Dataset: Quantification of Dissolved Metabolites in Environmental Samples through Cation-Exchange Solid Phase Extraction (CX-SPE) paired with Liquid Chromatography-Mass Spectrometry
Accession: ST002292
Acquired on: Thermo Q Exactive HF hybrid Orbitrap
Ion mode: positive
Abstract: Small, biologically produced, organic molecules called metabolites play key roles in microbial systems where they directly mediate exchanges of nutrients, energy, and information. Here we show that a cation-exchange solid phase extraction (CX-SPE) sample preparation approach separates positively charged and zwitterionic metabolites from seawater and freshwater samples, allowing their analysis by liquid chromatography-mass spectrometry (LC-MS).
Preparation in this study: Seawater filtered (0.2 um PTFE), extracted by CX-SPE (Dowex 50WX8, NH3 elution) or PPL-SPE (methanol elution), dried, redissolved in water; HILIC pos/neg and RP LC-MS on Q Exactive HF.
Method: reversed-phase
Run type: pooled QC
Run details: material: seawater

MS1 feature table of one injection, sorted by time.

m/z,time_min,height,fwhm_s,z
159.025,7.69,8.6e4,5,-
409.056,7.69,8.2e4,3,-
235.169,7.69,7.4e4,2,-
320.052,7.69,6.0e4,2,-
341.104,7.69,3.8e5,3,-
317.091,7.69,3.4e5,5,-
210.572,7.69,3.0e5,6,-
450.083,7.69,2.9e5,3,-
315.095,7.69,2.8e5,5,-
355.613,7.69,2.8e5,3,-
119.062,7.69,2.1e5,2,-
288.071,7.69,1.5e5,4,-
369.108,7.69,1.4e5,3,-
371.085,7.69,1.3e5,5,-
170.027,7.69,1.2e5,6,-
192.057,7.69,1.2e5,2,-
247.246,7.69,8.6e4,22,-
145.170,7.69,7.8e4,11,-
490.151,7.69,6.9e4,3,-
280.993,7.69,6.8e4,10,-
353.127,7.70,4.3e5,3,1
233.063,7.70,4.1e5,2,2
372.064,7.70,3.9e5,6,-
341.601,7.70,3.0e5,3,-
276.588,7.70,2.6e5,4,-
345.086,7.70,2.4e5,4,-
287.071,7.70,2.3e5,4,2
190.560,7.70,2.2e5,2,-
467.657,7.70,2.2e5,2,-
425.097,7.70,2.1e5,3,2
303.076,7.70,2.0e5,6,-
404.583,7.70,1.9e5,5,2
397.086,7.70,1.7e5,4,-
343.090,7.70,1.6e5,4,-
373.099,7.70,1.4e5,3,-
449.140,7.70,1.4e5,3,-
286.614,7.70,1.3e5,5,-
323.047,7.70,1.3e5,6,-
458.129,7.70,1.3e5,2,-
267.601,7.70,1.2e5,4,-
303.589,7.70,1.2e5,3,-
618.167,7.70,1.2e5,3,-
336.160,7.70,1.0e5,7,-
271.097,7.70,1.0e5,2,-
381.629,7.70,9.5e4,2,-
198.065,7.70,9.0e4,3,-
420.631,7.70,8.2e4,4,-
105.045,7.70,8.0e4,3,-
302.589,7.70,7.4e4,1,-
388.996,7.70,6.7e4,7,-
259.148,7.70,4.8e5,7,-
348.610,7.70,2.8e5,3,-
281.078,7.70,2.3e5,3,-
246.058,7.70,2.1e5,4,-
329.040,7.70,2.0e5,7,-
382.091,7.70,2.0e5,4,-
354.089,7.70,1.9e5,5,-
197.046,7.70,1.8e5,2,-
159.011,7.70,1.6e5,4,-
252.046,7.70,1.5e5,4,-
316.053,7.70,1.4e5,5,-
286.095,7.70,1.3e5,5,-
261.563,7.70,1.3e5,3,-
356.092,7.70,1.3e5,2,-
526.145,7.70,1.2e5,4,-
334.090,7.70,1.1e5,4,-
343.062,7.70,1.1e5,5,-
217.562,7.70,1.1e5,4,-
420.082,7.70,9.9e4,3,-
612.652,7.70,9.5e4,4,-
91.055,7.70,9.5e4,6,-
117.734,7.70,8.7e4,3,-
118.398,7.70,8.7e4,2,-
450.141,7.70,8.0e4,2,-
357.079,7.70,8.0e4,4,-
460.127,7.70,7.6e4,2,-
213.797,7.70,7.5e4,5,-
348.070,7.70,6.8e4,3,-
528.142,7.70,6.4e4,2,-
223.036,7.71,3.4e5,3,-
283.074,7.71,3.0e5,3,-
197.048,7.71,2.9e5,4,-
462.154,7.71,2.2e5,3,-
491.110,7.71,1.9e5,4,-
323.091,7.71,1.6e5,5,-
263.580,7.71,1.3e5,3,-
213.859,7.71,1.1e5,4,-
142.000,7.71,9.9e4,2,-
561.175,7.71,9.7e4,3,-
183.989,7.71,7.8e4,7,-
356.086,7.71,7.7e4,5,-
255.102,7.71,7.5e4,3,-
455.631,7.71,7.4e4,2,-
384.088,7.71,7.2e4,3,-
342.613,7.71,7.0e4,2,-
396.045,7.71,6.3e4,2,-
298.042,7.71,4.6e5,5,-
255.116,7.71,4.6e5,3,-
381.099,7.71,4.1e5,5,-
489.147,7.71,3.6e5,3,-
295.601,7.71,3.1e5,3,-
501.096,7.71,2.8e5,5,-
487.152,7.71,2.6e5,3,-
364.118,7.71,2.6e5,5,-
197.569,7.71,2.3e5,4,-
511.626,7.71,2.3e5,4,-
201.043,7.71,2.2e5,6,-
331.616,7.71,2.0e5,3,-
237.091,7.71,1.7e5,2,-
223.163,7.71,1.7e5,44,-
283.593,7.71,1.7e5,2,-
159.027,7.71,1.5e5,2,-
449.656,7.71,1.5e5,3,2
218.091,7.71,1.3e5,3,-
216.561,7.71,1.3e5,4,-
342.102,7.71,1.2e5,3,-
330.059,7.71,1.2e5,4,-
91.042,7.71,1.2e5,3,-
331.037,7.71,1.2e5,3,-
503.093,7.71,1.1e5,4,-
583.149,7.71,1.0e5,4,-
255.076,7.71,8.5e4,4,-
613.651,7.71,8.1e4,3,-
312.196,7.71,7.5e4,3,-
207.141,7.71,6.2e4,3,-
384.181,7.71,5.9e4,2,-
286.073,7.72,3.8e5,4,2
195.050,7.72,3.3e5,5,2
223.034,7.72,3.3e5,2,-
369.102,7.72,3.0e5,3,2
617.666,7.72,2.5e5,3,-
372.101,7.72,2.5e5,3,-
321.050,7.72,2.4e5,6,-
119.063,7.72,2.4e5,2,-
122.060,7.72,2.4e5,737,-
354.033,7.72,2.3e5,3,-
180.544,7.72,2.3e5,4,2
353.629,7.72,2.1e5,3,-
180.573,7.72,2.0e5,5,2
453.628,7.72,2.0e5,3,-
209.578,7.72,1.9e5,6,-
384.040,7.72,1.8e5,5,-
341.615,7.72,1.7e5,2,-
324.033,7.72,1.6e5,6,-
200.038,7.72,1.5e5,4,-
506.111,7.72,1.5e5,3,-
198.046,7.72,1.2e5,4,-
214.320,7.72,1.1e5,4,-
554.099,7.72,1.1e5,4,-
449.642,7.72,1.0e5,2,-
444.199,7.72,1.0e5,4,-
197.565,7.72,9.6e4,7,-
556.096,7.72,9.5e4,4,-
369.621,7.72,9.2e4,3,-
374.099,7.72,9.2e4,3,-
569.142,7.72,8.1e4,3,-
296.038,7.72,2.2e5,5,-
362.119,7.72,1.7e5,4,-
175.535,7.72,1.5e5,6,-
255.011,7.72,1.5e5,6,-
275.594,7.72,1.5e5,3,-
440.153,7.72,1.4e5,4,2
202.043,7.72,1.3e5,5,-
168.547,7.72,1.3e5,5,-
245.588,7.72,1.2e5,4,-
91.029,7.72,1.2e5,12,-
200.067,7.72,1.1e5,1,-
252.973,7.72,1.1e5,2,-
296.000,7.72,1.1e5,4,-
218.085,7.72,9.5e4,4,-
398.184,7.72,9.1e4,2,-
181.573,7.72,8.7e4,3,-
356.059,7.72,8.5e4,6,-
233.201,7.72,7.0e4,3,-
262.050,7.73,5.0e5,6,-
160.030,7.73,4.9e5,6,2
233.063,7.73,4.6e5,2,-
188.561,7.73,4.3e5,6,-
254.574,7.73,3.5e5,4,-
180.575,7.73,2.8e5,4,2
348.275,7.73,2.2e5,4,-
282.020,7.73,1.3e5,6,-
295.227,7.73,1.2e5,4,-
300.092,7.73,1.1e5,3,-
152.042,7.73,1.1e5,4,-
341.017,7.73,9.6e4,6,-
405.116,7.73,8.3e4,2,-
334.180,7.73,7.7e4,8,-
296.599,7.73,6.7e4,3,-
147.035,7.73,1.9e5,4,-
212.074,7.73,1.7e5,7,-
219.101,7.73,1.0e5,2,-
209.074,7.74,2.0e5,2,-
102.092,7.74,1.9e5,11,-
371.070,7.74,1.4e5,6,-
350.175,7.74,1.2e5,8,-
110.522,7.74,2.5e5,1,-
228.062,7.74,1.6e5,6,-
124.041,7.74,8.6e4,2,-
241.050,7.74,5.9e4,3,-
